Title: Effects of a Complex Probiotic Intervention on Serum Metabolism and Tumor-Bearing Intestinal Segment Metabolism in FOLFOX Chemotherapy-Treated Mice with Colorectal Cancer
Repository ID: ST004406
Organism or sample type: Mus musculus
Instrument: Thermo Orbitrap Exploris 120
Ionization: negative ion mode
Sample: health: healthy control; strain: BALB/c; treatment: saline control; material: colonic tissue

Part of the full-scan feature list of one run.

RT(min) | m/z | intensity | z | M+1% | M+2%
1.42 | 270.074 | 1.6e5 | - | - | -
1.43 | 118.969 | 2.1e5 | - | - | -
1.43 | 217.034 | 1.7e5 | - | - | -
1.45 | 227.014 | 9.4e5 | - | - | -
1.45 | 259.042 | 4.9e5 | - | - | -
1.45 | 153.981 | 4.8e5 | - | - | -
1.45 | 174.991 | 4.5e5 | - | - | -
1.45 | 282.967 | 3.7e5 | - | - | -
1.45 | 412.090 | 3.4e5 | - | - | -
1.46 | 164.021 | 9.0e5 | - | - | -
1.46 | 94.980 | 7.2e5 | - | - | -
1.46 | 266.994 | 4.5e5 | - | - | -
1.46 | 188.035 | 2.8e5 | - | - | -
1.46 | 140.010 | 2.6e5 | - | - | -
1.46 | 117.928 | 2.4e5 | - | - | -
1.46 | 176.980 | 2.1e5 | - | - | -
1.46 | 315.056 | 1.8e5 | - | - | -
1.46 | 320.030 | 1.7e5 | - | - | -
1.46 | 283.059 | 1.7e5 | - | - | -
1.47 | 79.957 | 1.4e6 | - | - | -
1.47 | 97.004 | 9.2e5 | - | - | -
1.47 | 114.030 | 9.1e5 | - | - | -
1.47 | 220.031 | 7.8e5 | - | - | -
1.47 | 129.055 | 4.9e5 | - | - | -
1.47 | 158.033 | 4.2e5 | - | - | -
1.47 | 339.057 | 2.8e5 | - | - | -
1.47 | 230.968 | 2.1e5 | - | - | -
1.47 | 198.907 | 2.0e5 | - | - | -
1.47 | 492.344 | 1.9e5 | - | - | -
1.47 | 242.052 | 1.5e5 | - | - | -
1.48 | 190.035 | 1.3e6 | - | - | -
1.48 | 237.054 | 1.0e6 | - | - | -
1.48 | 111.947 | 6.3e5 | - | - | -
1.48 | 214.995 | 4.6e5 | - | - | -
1.48 | 239.039 | 2.3e5 | - | - | -
1.48 | 337.061 | 2.1e5 | - | - | -
1.48 | 353.035 | 1.6e5 | - | - | -
1.49 | 243.170 | 2.2e6 | 1 | 14 | -
1.49 | 112.985 | 8.7e5 | - | - | -
1.49 | 88.004 | 5.8e5 | - | - | -
1.49 | 132.946 | 1.8e5 | - | - | -
1.49 | 279.147 | 1.5e5 | - | - | -
1.50 | 192.066 | 1.6e6 | 1 | 13 | -
1.50 | 102.019 | 6.9e5 | - | - | -
1.50 | 325.183 | 3.9e5 | - | - | -
1.50 | 269.247 | 3.6e5 | - | - | -
1.50 | 174.022 | 2.2e5 | - | - | -
1.50 | 164.057 | 2.2e5 | - | - | -
1.50 | 181.050 | 1.8e5 | - | - | -
1.50 | 228.043 | 1.6e5 | - | - | -
1.52 | 242.996 | 8.3e5 | - | - | -
1.52 | 162.042 | 4.4e5 | - | - | -
1.52 | 257.042 | 2.7e5 | - | - | -
1.52 | 285.270 | 2.0e5 | - | - | -
1.52 | 112.015 | 1.7e5 | - | - | -
1.52 | 307.050 | 1.7e5 | - | - | -
1.53 | 305.054 | 4.4e5 | - | - | -
1.53 | 332.072 | 2.7e5 | - | - | -
1.53 | 72.009 | 2.7e5 | - | - | -
1.53 | 443.255 | 2.3e5 | - | - | -
1.53 | 167.034 | 2.0e5 | - | - | -
1.53 | 275.103 | 1.8e5 | - | - | -
1.53 | 155.865 | 1.5e5 | - | - | -
1.55 | 410.150 | 7.5e5 | 1 | 17 | 32
1.55 | 374.174 | 6.4e5 | - | - | -
1.55 | 437.169 | 6.4e5 | 1 | 17 | -
1.55 | 263.139 | 4.9e5 | - | - | -
1.55 | 466.328 | 1.8e5 | - | - | -
1.55 | 470.278 | 1.7e5 | - | - | -
1.55 | 197.942 | 1.6e5 | - | - | -
1.56 | 284.266 | 1.8e6 | - | - | -
1.56 | 117.019 | 1.5e6 | - | - | -
1.56 | 192.033 | 5.2e5 | - | - | -
1.56 | 159.029 | 4.3e5 | - | - | -
1.56 | 141.980 | 4.2e5 | - | - | -
1.56 | 224.961 | 3.8e5 | - | - | -
1.56 | 131.034 | 3.6e5 | - | - | -
1.56 | 476.313 | 3.1e5 | 1 | 38 | -
1.56 | 407.278 | 3.0e5 | - | - | -
1.56 | 372.212 | 2.2e5 | - | - | -
1.56 | 143.991 | 2.1e5 | - | - | -
1.56 | 240.935 | 1.9e5 | - | - | -
1.56 | 192.958 | 1.8e5 | - | - | -
1.56 | 143.071 | 1.8e5 | - | - | -
1.56 | 112.003 | 1.6e5 | - | - | -
1.57 | 847.643 | 2.2e6 | 1 | 56 | 42
1.57 | 261.127 | 5.3e5 | - | - | -
1.57 | 467.300 | 4.6e5 | 1 | 33 | -
1.57 | 83.025 | 3.1e5 | - | - | -
1.57 | 261.043 | 2.1e5 | - | - | -
1.57 | 952.658 | 1.8e5 | - | - | -
1.57 | 87.045 | 1.8e5 | - | - | -
1.58 | 874.661 | 1.5e6 | 1 | 51 | 19
1.58 | 739.551 | 1.2e6 | 1 | 41 | 40
1.58 | 177.040 | 5.7e5 | - | - | -
1.58 | 334.085 | 4.7e5 | - | - | -
1.58 | 221.055 | 1.8e5 | - | - | -
1.58 | 197.807 | 1.7e5 | - | - | -
1.59 | 182.075 | 1.0e6 | - | - | -
1.59 | 241.039 | 4.4e5 | - | - | -
1.59 | 219.058 | 4.4e5 | - | - | -
1.59 | 180.033 | 3.9e5 | - | - | -
1.59 | 268.059 | 3.5e5 | - | - | -
1.59 | 265.084 | 3.4e5 | - | - | -
1.59 | 458.347 | 2.6e5 | - | - | -
1.59 | 139.092 | 2.5e5 | - | - | -
1.59 | 257.014 | 2.3e5 | - | - | -
1.59 | 910.698 | 2.0e5 | 1 | 60 | -
1.59 | 284.033 | 2.0e5 | - | - | -
1.59 | 184.097 | 1.8e5 | - | - | -
1.59 | 283.190 | 1.8e5 | - | - | -
1.59 | 243.037 | 1.8e5 | - | - | -
1.59 | 113.024 | 1.7e5 | - | - | -
1.59 | 788.544 | 1.7e5 | - | - | -
1.60 | 845.628 | 1.9e6 | 1 | 63 | -
1.60 | 872.647 | 1.3e6 | 1 | 57 | -
1.60 | 188.092 | 1.2e6 | - | - | -
1.60 | 223.075 | 1.1e6 | - | - | -
1.60 | 176.038 | 6.6e5 | - | - | -
1.60 | 375.108 | 6.5e5 | - | - | -
1.60 | 450.297 | 5.8e5 | 1 | 22 | -
1.60 | 357.097 | 4.0e5 | - | - | -
1.60 | 144.030 | 3.8e5 | - | - | -
1.60 | 374.124 | 3.5e5 | - | - | -
1.60 | 844.615 | 2.3e5 | - | - | -
1.60 | 215.032 | 1.8e5 | - | - | -
1.60 | 101.034 | 1.6e5 | - | - | -
1.61 | 867.657 | 4.4e5 | 1 | 51 | -
1.61 | 821.624 | 4.2e5 | 1 | 37 | 31
1.61 | 148.040 | 3.2e5 | - | - | -
1.61 | 112.040 | 3.1e5 | - | - | -
1.61 | 276.071 | 2.6e5 | - | - | -
1.61 | 446.181 | 2.2e5 | - | - | -
1.61 | 843.613 | 2.2e5 | - | - | -
1.61 | 219.977 | 1.9e5 | - | - | -
1.61 | 155.983 | 1.9e5 | - | - | -
1.61 | 406.196 | 1.7e5 | - | - | -
1.61 | 908.684 | 1.7e5 | 1 | 82 | -
1.61 | 913.691 | 1.6e5 | - | - | -
1.61 | 202.053 | 1.6e5 | - | - | -
1.61 | 310.114 | 1.6e5 | - | - | -
1.61 | 870.630 | 1.6e5 | - | - | -
1.62 | 273.006 | 1.9e6 | 1 | 10 | -
1.62 | 155.001 | 1.1e6 | - | - | -
1.62 | 764.596 | 8.6e5 | - | - | -
1.62 | 333.111 | 5.7e5 | - | - | -
1.62 | 820.616 | 5.0e5 | - | - | -
1.62 | 285.206 | 4.5e5 | - | - | -
1.62 | 843.657 | 4.1e5 | 1 | 54 | -
1.62 | 180.027 | 4.0e5 | - | - | -
1.62 | 98.028 | 3.9e5 | - | - | -
1.62 | 819.611 | 3.5e5 | - | - | -
1.62 | 240.035 | 3.5e5 | - | - | -
1.62 | 172.097 | 3.4e5 | - | - | -
1.62 | 185.038 | 2.1e5 | - | - | -
1.62 | 857.672 | 1.7e5 | - | - | -
1.62 | 239.076 | 1.5e5 | - | - | -
1.63 | 99.028 | 2.2e6 | - | - | -
1.63 | 766.566 | 1.6e6 | 1 | 58 | 19
1.63 | 792.584 | 1.5e6 | 1 | 62 | 23
1.63 | 117.055 | 1.3e6 | - | - | -
1.63 | 233.029 | 7.8e5 | - | - | -
1.63 | 201.033 | 4.2e5 | - | - | -
1.63 | 845.673 | 3.6e5 | 1 | 55 | -
1.63 | 98.020 | 3.4e5 | - | - | -
1.63 | 163.061 | 3.3e5 | - | - | -
1.63 | 396.107 | 2.4e5 | - | - | -
1.63 | 828.621 | 2.4e5 | - | - | -
1.63 | 841.642 | 2.2e5 | - | - | -
1.63 | 833.630 | 1.8e5 | - | - | -
1.63 | 817.599 | 1.6e5 | - | - | -
1.64 | 199.037 | 1.4e6 | - | - | -
1.64 | 817.641 | 8.5e5 | 1 | 45 | -
1.64 | 290.051 | 6.4e5 | - | - | -
1.64 | 791.578 | 5.7e5 | - | - | -
1.64 | 84.620 | 5.0e5 | - | - | -
1.64 | 818.600 | 3.0e5 | - | - | -
1.64 | 208.061 | 1.8e5 | - | - | -
1.64 | 831.620 | 1.6e5 | - | - | -
1.66 | 815.625 | 5.9e5 | 1 | 48 | -
1.66 | 822.510 | 2.8e5 | 1 | 55 | 53
1.66 | 849.530 | 2.1e5 | 1 | 67 | -
1.66 | 795.493 | 2.1e5 | - | - | -
1.66 | 151.039 | 1.9e5 | - | - | -
1.66 | 865.505 | 1.5e5 | - | - | -
1.67 | 100.004 | 1.5e6 | - | - | -
1.67 | 227.201 | 5.3e5 | 1 | 19 | -
1.67 | 272.040 | 4.0e5 | - | - | -
1.67 | 142.025 | 3.9e5 | - | - | -
1.67 | 241.216 | 3.4e5 | - | - | -
1.67 | 123.901 | 2.5e5 | - | - | -
1.67 | 293.064 | 1.8e5 | - | - | -
1.67 | 797.492 | 1.5e5 | - | - | -
1.68 | 217.002 | 2.0e6 | - | - | -
1.68 | 114.019 | 3.9e5 | - | - | -
1.68 | 837.594 | 3.5e5 | 1 | 51 | -
1.68 | 875.574 | 3.5e5 | - | - | -
1.68 | 253.048 | 3.5e5 | - | - | -
1.68 | 892.618 | 3.5e5 | - | - | -
1.68 | 296.099 | 3.3e5 | - | - | -
1.68 | 295.061 | 2.8e5 | - | - | -
1.68 | 158.060 | 2.8e5 | - | - | -
1.68 | 235.973 | 2.6e5 | - | - | -
1.68 | 838.484 | 2.3e5 | - | - | -
1.68 | 100.029 | 2.3e5 | - | - | -
1.68 | 364.069 | 2.2e5 | - | - | -
1.68 | 294.077 | 2.0e5 | - | - | -
1.68 | 86.024 | 2.0e5 | - | - | -
1.68 | 187.097 | 2.0e5 | - | - | -
1.68 | 835.511 | 1.9e5 | - | - | -
1.68 | 182.012 | 1.8e5 | - | - | -
1.68 | 183.027 | 1.7e5 | - | - | -
1.68 | 277.050 | 1.7e5 | - | - | -
1.68 | 840.551 | 1.6e5 | - | - | -
1.69 | 546.391 | 2.2e6 | 1 | 33 | 8
1.69 | 156.990 | 1.6e6 | - | - | -
1.69 | 763.553 | 1.5e6 | - | - | -
1.69 | 800.589 | 1.5e6 | 1 | 48 | 15
1.69 | 787.595 | 1.2e6 | 1 | 42 | -
1.69 | 115.040 | 1.2e6 | - | - | -
1.69 | 805.599 | 7.1e5 | 1 | 46 | 49
1.69 | 158.082 | 6.8e5 | - | - | -
1.69 | 289.067 | 5.9e5 | - | - | -
1.69 | 134.047 | 5.5e5 | - | - | -
1.69 | 735.518 | 5.4e5 | 1 | 63 | -
1.69 | 382.080 | 5.0e5 | - | - | -
1.69 | 775.594 | 4.7e5 | 1 | 49 | -
1.69 | 453.153 | 4.3e5 | - | - | -
1.69 | 81.949 | 4.2e5 | - | - | -
1.69 | 790.570 | 3.3e5 | - | - | -
1.69 | 84.951 | 3.1e5 | - | - | -
1.69 | 819.537 | 2.9e5 | 1 | 54 | -
1.69 | 381.096 | 2.8e5 | - | - | -
1.69 | 142.050 | 2.7e5 | - | - | -
1.69 | 148.043 | 2.4e5 | - | - | -
1.69 | 228.027 | 2.2e5 | - | - | -
1.69 | 82.060 | 1.6e5 | - | - | -
1.69 | 158.988 | 1.6e5 | - | - | -
1.70 | 843.582 | 8.9e5 | 1 | 48 | -
1.70 | 803.588 | 8.4e5 | 1 | 57 | -
1.70 | 102.031 | 7.1e5 | - | - | -
1.70 | 532.375 | 6.6e5 | 1 | 32 | -
1.70 | 544.375 | 6.3e5 | 1 | 32 | -
1.70 | 859.554 | 4.7e5 | 1 | 45 | -
1.70 | 520.375 | 3.9e5 | 1 | 39 | -
1.70 | 106.041 | 3.6e5 | - | - | -
1.70 | 786.574 | 2.9e5 | - | - | -
1.70 | 723.519 | 2.4e5 | - | - | -
1.70 | 846.559 | 2.2e5 | - | - | -
1.70 | 750.539 | 2.1e5 | - | - | -
1.70 | 751.548 | 2.0e5 | - | - | -
1.70 | 616.468 | 1.9e5 | - | - | -
1.70 | 592.396 | 1.8e5 | - | - | -
1.70 | 327.133 | 1.8e5 | - | - | -
1.70 | 112.015 | 1.8e5 | - | - | -
1.70 | 184.061 | 1.6e5 | - | - | -
1.71 | 84.620 | 1.8e6 | - | - | -
1.71 | 84.732 | 7.3e5 | - | - | -
1.71 | 687.545 | 5.7e5 | 1 | 54 | -
1.71 | 98.029 | 3.7e5 | - | - | -
1.71 | 95.025 | 2.9e5 | - | - | -
1.71 | 568.340 | 2.9e5 | - | - | -
1.71 | 118.041 | 2.6e5 | - | - | -
1.71 | 99.021 | 2.0e5 | - | - | -
1.71 | 876.577 | 1.9e5 | - | - | -
1.72 | 759.563 | 2.1e6 | 1 | 46 | -
1.72 | 813.540 | 1.4e6 | 1 | 36 | -
1.72 | 361.124 | 1.4e6 | 1 | 17 | -
1.72 | 540.322 | 1.3e6 | - | - | -
1.72 | 747.563 | 1.1e6 | 1 | 49 | 9
1.72 | 366.134 | 5.5e5 | - | - | -
1.72 | 309.279 | 2.9e5 | - | - | -
1.72 | 154.050 | 2.7e5 | - | - | -
1.72 | 569.355 | 2.6e5 | - | - | -
1.72 | 603.374 | 2.4e5 | - | - | -
1.72 | 710.386 | 1.9e5 | - | - | -
1.72 | 684.370 | 1.7e5 | - | - | -
1.72 | 555.340 | 1.6e5 | - | - | -
1.73 | 374.074 | 1.5e6 | - | - | -
1.73 | 566.378 | 1.3e6 | 1 | 33 | -
1.73 | 516.343 | 8.5e5 | 1 | 35 | -
1.73 | 155.020 | 4.4e5 | - | - | -
1.73 | 82.961 | 3.5e5 | - | - | -
1.73 | 616.326 | 3.1e5 | - | - | -
1.73 | 138.055 | 2.1e5 | - | - | -
1.73 | 339.077 | 1.7e5 | - | - | -
1.73 | 578.299 | 1.6e5 | - | - | -
1.74 | 567.340 | 1.2e6 | - | - | -
1.74 | 602.343 | 9.8e5 | 1 | 33 | 22
1.74 | 1166.875 | 8.2e5 | 1 | 55 | -
1.74 | 626.344 | 7.1e5 | 1 | 44 | 20
1.74 | 576.295 | 6.5e5 | - | - | -
1.74 | 577.359 | 6.4e5 | - | - | -
1.74 | 590.311 | 6.3e5 | - | - | -
1.74 | 733.548 | 5.9e5 | 1 | 44 | -
1.74 | 552.365 | 5.7e5 | 1 | 32 | -
1.74 | 620.352 | 3.5e5 | - | - | -
1.74 | 504.344 | 3.5e5 | - | - | -
1.74 | 682.354 | 2.8e5 | - | - | -
1.74 | 895.566 | 2.7e5 | - | - | -
1.74 | 392.181 | 2.6e5 | - | - | -
1.74 | 241.046 | 2.5e5 | - | - | -
1.74 | 166.061 | 2.0e5 | - | - | -
1.74 | 162.022 | 2.0e5 | - | - | -
1.74 | 549.290 | 2.0e5 | - | - | -
1.74 | 565.324 | 1.8e5 | - | - | -
1.74 | 257.238 | 1.8e5 | - | - | -
1.74 | 606.374 | 1.7e5 | - | - | -
1.75 | 478.328 | 1.9e6 | 1 | 34 | -
1.75 | 727.411 | 1.5e6 | 1 | 34 | -
1.75 | 967.648 | 1.4e6 | 1 | 54 | -
1.75 | 277.064 | 1.4e6 | - | - | -
1.75 | 969.662 | 1.1e6 | 1 | 51 | 26
1.75 | 293.175 | 1.1e6 | - | - | -
1.75 | 580.360 | 9.8e5 | 1 | 25 | -
1.75 | 386.074 | 9.3e5 | 1 | 16 | -
1.75 | 1164.861 | 8.9e5 | 1 | 78 | -
1.75 | 955.647 | 8.6e5 | 1 | 54 | -
1.75 | 411.106 | 8.1e5 | - | - | -
1.75 | 199.087 | 7.1e5 | - | - | -
1.75 | 73.029 | 7.0e5 | - | - | -
1.75 | 574.280 | 6.8e5 | - | - | -
1.75 | 70.029 | 6.3e5 | - | - | -
1.75 | 120.012 | 5.8e5 | - | - | -
1.75 | 146.027 | 5.3e5 | - | - | -
1.75 | 546.316 | 5.2e5 | 1 | 51 | -
1.75 | 905.515 | 5.1e5 | 1 | 66 | -
1.75 | 109.040 | 5.1e5 | - | - | -
1.75 | 340.033 | 4.9e5 | - | - | -
1.75 | 371.242 | 4.0e5 | - | - | -
1.75 | 562.290 | 3.7e5 | - | - | -
1.75 | 566.343 | 3.5e5 | - | - | -
1.75 | 893.551 | 3.5e5 | - | - | -
1.75 | 550.349 | 3.0e5 | - | - | -
1.75 | 547.274 | 2.4e5 | - | - | -
1.75 | 520.256 | 2.4e5 | - | - | -
1.75 | 753.428 | 2.1e5 | - | - | -
1.75 | 706.366 | 2.0e5 | - | - | -
1.75 | 322.113 | 1.9e5 | - | - | -
1.75 | 104.034 | 1.8e5 | - | - | -
1.75 | 455.175 | 1.6e5 | - | - | -
1.77 | 656.337 | 2.3e6 | 1 | 28 | -
1.77 | 544.299 | 1.3e6 | 1 | 27 | -
1.77 | 527.310 | 1.2e6 | 1 | 56 | 23
1.77 | 953.632 | 1.2e6 | 1 | 45 | -
1.77 | 562.349 | 9.8e5 | 1 | 37 | -
1.77 | 98.021 | 9.2e5 | - | - | -
1.77 | 485.090 | 7.1e5 | - | - | -
1.77 | 560.273 | 7.0e5 | 1 | 28 | -
1.77 | 951.616 | 6.7e5 | 1 | 46 | -
1.77 | 869.551 | 6.5e5 | 1 | 41 | -
1.77 | 655.356 | 6.4e5 | - | - | -
1.77 | 224.032 | 6.0e5 | - | - | -
1.77 | 740.368 | 5.3e5 | - | - | -
1.77 | 949.601 | 5.0e5 | 1 | 42 | -
1.77 | 347.108 | 4.8e5 | - | - | -
1.77 | 360.158 | 4.1e5 | - | - | -
1.77 | 456.100 | 3.8e5 | - | - | -
1.77 | 871.569 | 3.7e5 | - | - | -
1.77 | 115.575 | 3.3e5 | - | - | -
1.77 | 642.359 | 3.3e5 | - | - | -
1.77 | 72.993 | 2.8e5 | - | - | -
1.77 | 479.276 | 2.7e5 | - | - | -
1.77 | 611.310 | 2.6e5 | - | - | -
1.77 | 189.112 | 2.0e5 | - | - | -
1.77 | 219.175 | 1.7e5 | - | - | -
1.77 | 192.006 | 1.6e5 | - | - | -
1.78 | 98.394 | 1.3e6 | - | - | -
1.78 | 423.153 | 6.7e5 | - | - | -
1.78 | 867.536 | 5.4e5 | 1 | 60 | -
1.78 | 88.040 | 5.2e5 | - | - | -
1.78 | 135.980 | 4.7e5 | - | - | -
1.78 | 907.529 | 4.5e5 | - | - | -
1.78 | 1017.685 | 4.4e5 | - | - | -
1.78 | 434.237 | 3.3e5 | - | - | -
1.78 | 947.582 | 3.2e5 | - | - | -
1.78 | 675.335 | 3.0e5 | - | - | -
1.78 | 638.327 | 2.6e5 | - | - | -
1.78 | 484.280 | 2.4e5 | - | - | -
1.78 | 350.107 | 1.9e5 | - | - | -
1.79 | 909.545 | 2.2e6 | 1 | 48 | -
1.79 | 562.221 | 7.0e5 | 1 | 36 | -
1.79 | 640.344 | 6.8e5 | 1 | 49 | -
1.79 | 939.616 | 6.3e5 | 1 | 35 | -
1.79 | 474.296 | 6.0e5 | - | - | -
1.79 | 392.118 | 5.9e5 | - | - | -
1.79 | 878.495 | 5.4e5 | 1 | 71 | -
1.79 | 474.119 | 3.8e5 | - | - | -
1.79 | 169.061 | 2.6e5 | - | - | -
1.79 | 114.056 | 2.4e5 | - | - | -
1.79 | 72.703 | 2.4e5 | - | - | -
1.79 | 723.381 | 2.1e5 | - | - | -
1.79 | 457.137 | 2.1e5 | - | - | -
1.80 | 653.339 | 1.5e6 | - | - | -
1.80 | 98.506 | 1.0e6 | - | - | -
1.80 | 652.307 | 6.8e5 | - | - | -
1.80 | 673.320 | 6.4e5 | - | - | -
1.80 | 183.015 | 6.4e5 | - | - | -
1.80 | 854.493 | 4.1e5 | 1 | 59 | -
1.80 | 102.845 | 3.9e5 | - | - | -
